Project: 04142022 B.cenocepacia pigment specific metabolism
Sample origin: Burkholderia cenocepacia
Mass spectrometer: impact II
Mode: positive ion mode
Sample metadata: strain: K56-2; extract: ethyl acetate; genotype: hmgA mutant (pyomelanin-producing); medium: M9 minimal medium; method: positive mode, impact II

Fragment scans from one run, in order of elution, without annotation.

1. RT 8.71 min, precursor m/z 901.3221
331.131 ... 174
377.092 ... 43
387.193 ... 273
388.199 ... 38
395.103 ... 302
396.105 ... 37
433.153 ... 147
451.164 ... 1000
452.168 ... 253
901.319 ... 316

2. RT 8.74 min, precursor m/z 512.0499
242.029 ... 331
348.041 ... 265
351.026 ... 168
353.009 ... 150
371.021 ... 236
382.008 ... 825
384.995 ... 430
397.031 ... 165
400.019 ... 1000
415.042 ... 383
444.040 ... 722
462.051 ... 468
494.039 ... 793
512.050 ... 180

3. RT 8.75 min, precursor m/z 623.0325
269.936 ... 95
289.943 ... 134
290.927 ... 145
331.953 ... 247
351.961 ... 159
393.973 ... 430
413.976 ... 220
415.973 ... 188
455.987 ... 244
475.995 ... 317
477.990 ... 430
540.008 ... 701
558.020 ... 329
623.032 ... 1000

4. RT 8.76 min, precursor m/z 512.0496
242.029 ... 207
348.041 ... 289
351.028 ... 173
353.010 ... 180
371.021 ... 176
382.009 ... 845
384.995 ... 486
397.031 ... 130
400.018 ... 1000
415.042 ... 389
444.040 ... 747
462.051 ... 309
494.038 ... 806
512.049 ... 154

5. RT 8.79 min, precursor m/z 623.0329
269.936 ... 153
289.942 ... 187
329.958 ... 105
331.953 ... 210
351.960 ... 169
393.971 ... 375
413.977 ... 213
415.975 ... 195
455.989 ... 260
475.994 ... 250
477.989 ... 342
540.006 ... 635
558.017 ... 243
623.032 ... 1000

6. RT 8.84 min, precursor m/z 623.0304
125.991 ... 110
289.944 ... 181
290.926 ... 143
331.954 ... 219
351.960 ... 163
393.972 ... 366
413.977 ... 235
415.974 ... 232
455.986 ... 220
475.995 ... 313
477.991 ... 414
540.006 ... 698
558.016 ... 297
623.030 ... 1000

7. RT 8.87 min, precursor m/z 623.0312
289.944 ... 182
290.926 ... 180
331.953 ... 222
351.961 ... 259
373.967 ... 139
393.969 ... 359
413.976 ... 244
415.972 ... 261
455.987 ... 256
475.994 ... 228
477.988 ... 359
540.008 ... 739
558.018 ... 252
623.031 ... 1000

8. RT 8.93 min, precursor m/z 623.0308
269.938 ... 101
289.943 ... 117
311.952 ... 111
331.953 ... 239
351.961 ... 174
393.970 ... 396
413.977 ... 253
415.974 ... 207
455.986 ... 275
475.993 ... 291
477.990 ... 307
540.007 ... 721
558.016 ... 246
623.031 ... 1000

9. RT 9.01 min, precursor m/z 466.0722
86.042 ... 122
111.993 ... 188
136.041 ... 142
140.007 ... 363
147.029 ... 199
165.039 ... 216
267.060 ... 152
315.043 ... 400
328.047 ... 108
329.023 ... 133
357.045 ... 109
436.040 ... 88
464.075 ... 127
466.071 ... 1000

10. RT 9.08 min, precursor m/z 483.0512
290.044 ... 100
348.043 ... 197
349.054 ... 106
350.060 ... 891
351.027 ... 99
382.008 ... 318
384.028 ... 262
384.996 ... 253
385.034 ... 152
386.043 ... 130
400.019 ... 259
402.038 ... 1000
415.041 ... 552
483.051 ... 356

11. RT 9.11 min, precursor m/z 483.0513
290.044 ... 111
348.044 ... 196
349.053 ... 105
350.060 ... 915
351.028 ... 105
382.008 ... 347
384.028 ... 295
384.995 ... 248
385.035 ... 182
386.044 ... 141
400.020 ... 301
402.039 ... 1000
415.042 ... 588
483.052 ... 403

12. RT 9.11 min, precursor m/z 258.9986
102.092 ... 76
115.019 ... 70
124.112 ... 90
165.018 ... 72
194.018 ... 119
199.953 ... 88
223.015 ... 303
226.956 ... 100
228.951 ... 752
241.980 ... 116
242.968 ... 377
243.975 ... 1000
257.004 ... 81
258.998 ... 498

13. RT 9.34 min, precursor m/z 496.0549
147.037 ... 60
176.035 ... 82
177.043 ... 56
190.051 ... 301
226.034 ... 1000
350.056 ... 111
384.024 ... 222
399.046 ... 69
446.055 ... 339

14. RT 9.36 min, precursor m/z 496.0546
130.069 ... 45
147.037 ... 57
176.036 ... 89
177.043 ... 74
190.051 ... 225
226.034 ... 1000
292.060 ... 58
350.055 ... 151
355.026 ... 83
384.024 ... 488
399.046 ... 193
428.046 ... 152
444.059 ... 48
446.056 ... 617

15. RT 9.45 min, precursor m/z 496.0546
130.067 ... 71
176.035 ... 117
180.066 ... 71
226.034 ... 414
292.059 ... 93
349.049 ... 92
350.055 ... 329
355.024 ... 204
370.048 ... 82
382.028 ... 83
384.023 ... 1000
399.047 ... 268
428.044 ... 260
446.055 ... 810

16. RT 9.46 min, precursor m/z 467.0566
321.058 ... 101
322.065 ... 75
336.045 ... 158
349.049 ... 88
350.061 ... 83
355.024 ... 81
357.046 ... 90
367.058 ... 86
368.998 ... 67
384.023 ... 129
386.042 ... 381
397.050 ... 75
399.047 ... 1000
417.057 ... 300

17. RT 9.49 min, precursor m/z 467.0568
226.034 ... 82
292.060 ... 80
322.065 ... 83
323.040 ... 80
336.045 ... 203
349.047 ... 88
350.059 ... 87
355.025 ... 95
367.060 ... 81
384.023 ... 142
386.044 ... 387
397.051 ... 106
399.047 ... 1000
417.057 ... 367

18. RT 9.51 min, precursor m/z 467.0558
322.064 ... 102
335.036 ... 85
336.044 ... 179
349.048 ... 83
350.060 ... 91
357.045 ... 83
367.059 ... 105
371.021 ... 81
384.025 ... 150
386.043 ... 380
397.051 ... 120
398.047 ... 75
399.047 ... 1000
417.057 ... 294

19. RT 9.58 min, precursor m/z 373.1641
119.049 ... 1000
120.053 ... 66
208.144 ... 55
209.128 ... 286
218.128 ... 151
275.175 ... 189
292.202 ... 369
293.186 ... 144
302.187 ... 292

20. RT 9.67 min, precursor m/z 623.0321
289.941 ... 139
290.926 ... 129
331.954 ... 297
351.962 ... 150
393.970 ... 470
413.980 ... 276
415.972 ... 275
455.987 ... 299
457.982 ... 122
475.994 ... 290
477.990 ... 411
540.004 ... 764
558.018 ... 304
623.031 ... 1000

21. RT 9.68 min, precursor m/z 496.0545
190.052 ... 67
211.009 ... 53
226.034 ... 405
292.058 ... 150
326.027 ... 57
350.055 ... 303
355.023 ... 79
382.027 ... 96
383.021 ... 104
384.023 ... 1000
399.047 ... 257
428.045 ... 117
445.050 ... 97
446.055 ... 646

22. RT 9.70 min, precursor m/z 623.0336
287.947 ... 105
289.943 ... 175
291.938 ... 117
331.953 ... 174
351.959 ... 208
393.969 ... 398
413.977 ... 206
415.971 ... 220
455.986 ... 270
475.994 ... 278
477.988 ... 393
540.006 ... 718
558.016 ... 269
623.032 ... 1000

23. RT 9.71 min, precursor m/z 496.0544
190.051 ... 66
226.034 ... 321
292.060 ... 168
321.057 ... 63
326.027 ... 66
350.057 ... 333
355.026 ... 61
370.052 ... 63
382.028 ... 91
383.019 ... 90
384.024 ... 1000
399.047 ... 259
428.045 ... 132
446.055 ... 656

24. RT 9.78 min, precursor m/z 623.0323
238.035 ... 90
274.018 ... 446
289.944 ... 119
331.953 ... 237
351.959 ... 150
393.970 ... 339
413.976 ... 192
415.972 ... 146
455.987 ... 206
475.992 ... 238
477.990 ... 392
540.005 ... 639
558.016 ... 241
623.031 ... 1000

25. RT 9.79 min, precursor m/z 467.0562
226.035 ... 95
252.041 ... 72
309.063 ... 180
328.048 ... 41
336.045 ... 256
337.053 ... 64
357.046 ... 378
371.021 ... 132
384.046 ... 94
385.039 ... 87
386.043 ... 1000
399.047 ... 144
417.055 ... 90

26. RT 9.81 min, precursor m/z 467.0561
226.034 ... 96
252.041 ... 82
302.076 ... 79
309.062 ... 222
328.047 ... 62
336.045 ... 334
337.052 ... 94
357.045 ... 513
371.020 ... 178
384.047 ... 89
385.038 ... 87
386.043 ... 1000
399.047 ... 118
417.057 ... 74

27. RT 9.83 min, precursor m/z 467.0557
226.034 ... 84
252.041 ... 76
302.076 ... 76
309.062 ... 194
328.047 ... 70
336.044 ... 315
337.052 ... 90
357.045 ... 448
371.020 ... 161
384.046 ... 99
385.039 ... 78
386.043 ... 1000
399.047 ... 128
417.057 ... 76

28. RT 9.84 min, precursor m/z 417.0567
252.041 ... 116
266.052 ... 98
278.047 ... 94
309.062 ... 369
326.998 ... 95
336.044 ... 176
337.051 ... 95
357.045 ... 471
371.019 ... 121
384.046 ... 109
385.040 ... 115
386.044 ... 1000
399.047 ... 493
417.058 ... 94

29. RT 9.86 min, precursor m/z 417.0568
252.042 ... 167
266.052 ... 126
278.047 ... 126
309.062 ... 469
313.023 ... 122
326.998 ... 132
328.047 ... 116
336.044 ... 201
341.015 ... 101
357.045 ... 500
371.020 ... 134
384.045 ... 118
386.043 ... 1000
399.047 ... 432

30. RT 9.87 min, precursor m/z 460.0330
302.036 ... 135
304.045 ... 144
329.021 ... 294
330.026 ... 288
331.035 ... 130
350.023 ... 413
352.028 ... 345
365.001 ... 138
378.017 ... 160
379.020 ... 923
380.023 ... 1000
381.029 ... 121
392.024 ... 216
410.034 ... 115

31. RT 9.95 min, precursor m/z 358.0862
130.039 ... 46
131.045 ... 34
180.037 ... 57
209.036 ... 397
223.011 ... 322
224.018 ... 58
225.026 ... 49
238.035 ... 207
243.970 ... 54
258.994 ... 166
272.022 ... 122
273.016 ... 46
274.018 ... 1000
358.086 ... 38

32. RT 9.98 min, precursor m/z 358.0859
130.038 ... 39
180.038 ... 66
194.012 ... 38
209.036 ... 358
223.011 ... 277
224.018 ... 54
225.026 ... 41
238.034 ... 200
243.003 ... 40
243.971 ... 39
258.994 ... 178
272.022 ... 111
274.017 ... 1000
307.080 ... 44

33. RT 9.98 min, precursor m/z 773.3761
175.015 ... 116
231.078 ... 67
275.068 ... 73
331.130 ... 1000
332.134 ... 143
387.193 ... 966
388.196 ... 179
773.379 ... 47

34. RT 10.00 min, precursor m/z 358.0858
130.038 ... 36
180.037 ... 60
209.036 ... 367
223.010 ... 263
224.018 ... 54
225.026 ... 43
238.034 ... 182
243.004 ... 60
243.971 ... 34
258.994 ... 169
272.022 ... 110
273.016 ... 37
274.017 ... 1000
307.080 ... 75

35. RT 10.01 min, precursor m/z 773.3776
175.015 ... 109
231.078 ... 61
275.068 ... 71
331.130 ... 1000
332.133 ... 134
387.193 ... 940
388.196 ... 174
773.377 ... 59

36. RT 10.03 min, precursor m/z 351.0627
203.016 ... 383
212.009 ... 86
215.988 ... 378
216.996 ... 80
231.010 ... 223
236.984 ... 74
241.008 ... 148
251.971 ... 177
264.998 ... 117
266.994 ... 1000
267.997 ... 132
270.026 ... 73
300.057 ... 115
305.084 ... 170

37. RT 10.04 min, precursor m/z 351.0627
175.021 ... 91
203.016 ... 507
212.011 ... 86
215.988 ... 346
216.994 ... 101
231.011 ... 272
241.009 ... 145
251.971 ... 229
264.999 ... 81
266.994 ... 1000
267.998 ... 71
300.056 ... 72
305.086 ... 122
307.081 ... 69

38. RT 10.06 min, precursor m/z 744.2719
209.037 ... 36
238.034 ... 70
243.004 ... 41
272.023 ... 122
273.018 ... 30
274.018 ... 1000
307.080 ... 100
356.073 ... 104
358.086 ... 403
359.090 ... 33

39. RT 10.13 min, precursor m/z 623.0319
125.991 ... 126
274.018 ... 285
289.942 ... 123
331.954 ... 156
351.959 ... 260
393.972 ... 315
413.977 ... 233
415.972 ... 170
455.988 ... 235
475.994 ... 319
477.990 ... 388
540.006 ... 732
558.018 ... 222
623.032 ... 1000

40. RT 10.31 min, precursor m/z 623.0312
125.992 ... 143
269.936 ... 146
289.944 ... 215
331.952 ... 276
351.957 ... 173
393.970 ... 401
413.977 ... 254
415.973 ... 209
455.988 ... 193
475.994 ... 277
477.989 ... 432
540.006 ... 725
558.017 ... 231
623.031 ... 1000

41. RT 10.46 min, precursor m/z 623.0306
125.991 ... 208
289.945 ... 224
290.927 ... 145
331.954 ... 268
351.960 ... 250
393.971 ... 495
413.975 ... 242
415.973 ... 255
455.986 ... 304
475.993 ... 323
477.989 ... 509
540.006 ... 1000
558.017 ... 307
623.031 ... 888

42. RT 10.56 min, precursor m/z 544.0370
209.037 ... 328
223.012 ... 149
225.026 ... 35
238.034 ... 237
258.994 ... 116
272.022 ... 93
274.017 ... 1000
432.009 ... 88
447.030 ... 40
476.027 ... 38
494.040 ... 110

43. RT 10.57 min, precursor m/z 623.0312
269.936 ... 144
289.942 ... 131
291.940 ... 136
331.952 ... 171
351.960 ... 241
393.970 ... 302
413.976 ... 211
415.974 ... 217
455.987 ... 278
475.995 ... 240
477.991 ... 438
540.008 ... 759
558.016 ... 311
623.033 ... 1000

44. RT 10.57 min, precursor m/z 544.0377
209.036 ... 355
223.011 ... 142
224.018 ... 44
225.026 ... 34
238.034 ... 252
258.994 ... 134
272.022 ... 92
273.017 ... 31
274.018 ... 1000
275.022 ... 39
412.015 ... 35
432.008 ... 105
447.031 ... 33
494.039 ... 96

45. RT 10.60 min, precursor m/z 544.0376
209.037 ... 334
223.011 ... 150
224.018 ... 39
225.027 ... 35
238.034 ... 269
258.995 ... 101
272.022 ... 81
273.015 ... 36
274.018 ... 1000
275.021 ... 32
398.041 ... 35
432.008 ... 111
494.038 ... 104

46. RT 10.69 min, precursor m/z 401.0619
116.998 ... 36
130.067 ... 86
147.037 ... 50
176.035 ... 211
226.034 ... 88
302.069 ... 40
305.096 ... 45
336.044 ... 49
350.061 ... 60
351.063 ... 105
354.086 ... 55
399.065 ... 97
401.063 ... 1000

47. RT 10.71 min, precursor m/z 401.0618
116.998 ... 47
130.067 ... 116
147.036 ... 54
176.034 ... 212
226.034 ... 106
255.095 ... 44
302.072 ... 49
306.103 ... 46
336.043 ... 55
350.059 ... 62
351.064 ... 115
354.086 ... 62
399.066 ... 92
401.062 ... 1000

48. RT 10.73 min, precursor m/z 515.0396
209.036 ... 375
223.010 ... 192
238.035 ... 292
258.993 ... 142
272.022 ... 87
274.018 ... 1000
403.982 ... 138
415.039 ... 82
419.004 ... 120
433.014 ... 150
434.027 ... 186
447.031 ... 276
465.041 ... 155
497.031 ... 88

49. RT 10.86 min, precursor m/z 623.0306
269.937 ... 123
289.943 ... 155
331.953 ... 228
351.960 ... 186
353.955 ... 124
393.970 ... 413
413.976 ... 279
415.971 ... 173
455.988 ... 255
475.993 ... 296
477.988 ... 470
540.005 ... 801
558.017 ... 324
623.031 ... 1000

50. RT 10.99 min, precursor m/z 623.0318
289.942 ... 190
331.954 ... 370
351.064 ... 222
393.969 ... 413
399.067 ... 199
401.062 ... 472
413.976 ... 292
415.971 ... 221
455.987 ... 239
475.993 ... 257
477.990 ... 413
540.005 ... 842
558.015 ... 269
623.031 ... 1000

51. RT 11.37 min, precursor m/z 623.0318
331.953 ... 316
351.064 ... 328
351.962 ... 182
393.971 ... 351
399.067 ... 417
401.063 ... 700
413.977 ... 310
415.971 ... 231
455.990 ... 290
475.994 ... 381
477.989 ... 424
540.006 ... 729
558.019 ... 318
623.032 ... 1000

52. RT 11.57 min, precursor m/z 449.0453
320.048 ... 87
335.033 ... 88
340.003 ... 78
349.049 ... 149
350.054 ... 128
364.071 ... 81
369.001 ... 252
384.024 ... 247
385.032 ... 142
397.051 ... 86
398.046 ... 65
399.046 ... 1000
400.053 ... 158
449.046 ... 339

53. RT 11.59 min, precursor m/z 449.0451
320.050 ... 81
335.032 ... 79
340.003 ... 86
349.048 ... 168
350.055 ... 101
364.072 ... 75
369.000 ... 303
384.024 ... 263
385.030 ... 147
397.052 ... 106
398.045 ... 67
399.047 ... 1000
400.054 ... 129
449.047 ... 310

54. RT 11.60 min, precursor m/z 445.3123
320.050 ... 42
335.033 ... 43
336.042 ... 35
340.003 ... 55
349.049 ... 94
350.055 ... 47
367.003 ... 77
369.000 ... 146
382.030 ... 89
384.024 ... 138
385.032 ... 76
397.050 ... 206
399.047 ... 401
445.314 ... 1000

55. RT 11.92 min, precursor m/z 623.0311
289.944 ... 197
291.941 ... 129
331.953 ... 258
351.961 ... 244
353.960 ... 116
393.971 ... 416
413.975 ... 221
415.972 ... 193
455.986 ... 273
475.993 ... 278
477.992 ... 380
540.008 ... 830
558.016 ... 267
623.033 ... 1000

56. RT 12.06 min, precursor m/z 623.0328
125.991 ... 129
289.943 ... 116
311.947 ... 95
331.953 ... 242
351.958 ... 160
393.970 ... 311
413.975 ... 225
415.974 ... 223
455.987 ... 208
475.994 ... 289
477.991 ... 412
540.006 ... 753
558.015 ... 348
623.032 ... 1000

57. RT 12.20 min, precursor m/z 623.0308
125.991 ... 235
331.954 ... 264
351.062 ... 333
393.970 ... 416
399.047 ... 234
400.055 ... 227
413.975 ... 279
415.975 ... 267
455.988 ... 305
475.991 ... 277
477.989 ... 505
540.007 ... 793
558.018 ... 306
623.033 ... 1000

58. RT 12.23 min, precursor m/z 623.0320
331.953 ... 185
351.063 ... 1000
393.969 ... 355
399.046 ... 409
400.055 ... 300
413.976 ... 169
455.988 ... 255
475.992 ... 219
477.990 ... 347
529.046 ... 174
540.006 ... 564
544.066 ... 158
558.016 ... 260
623.032 ... 697

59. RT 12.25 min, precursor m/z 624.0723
331.954 ... 43
351.063 ... 309
393.970 ... 77
399.047 ... 114
400.053 ... 92
413.977 ... 48
455.988 ... 45
475.992 ... 59
477.988 ... 59
529.044 ... 43
540.006 ... 106
544.068 ... 58
622.028 ... 1000
624.074 ... 52

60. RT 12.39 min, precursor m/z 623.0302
125.992 ... 93
269.937 ... 110
289.943 ... 160
331.952 ... 254
351.960 ... 170
393.971 ... 309
413.977 ... 265
415.972 ... 155
455.993 ... 195
475.993 ... 251
477.989 ... 405
540.005 ... 716
558.018 ... 254
623.031 ... 1000
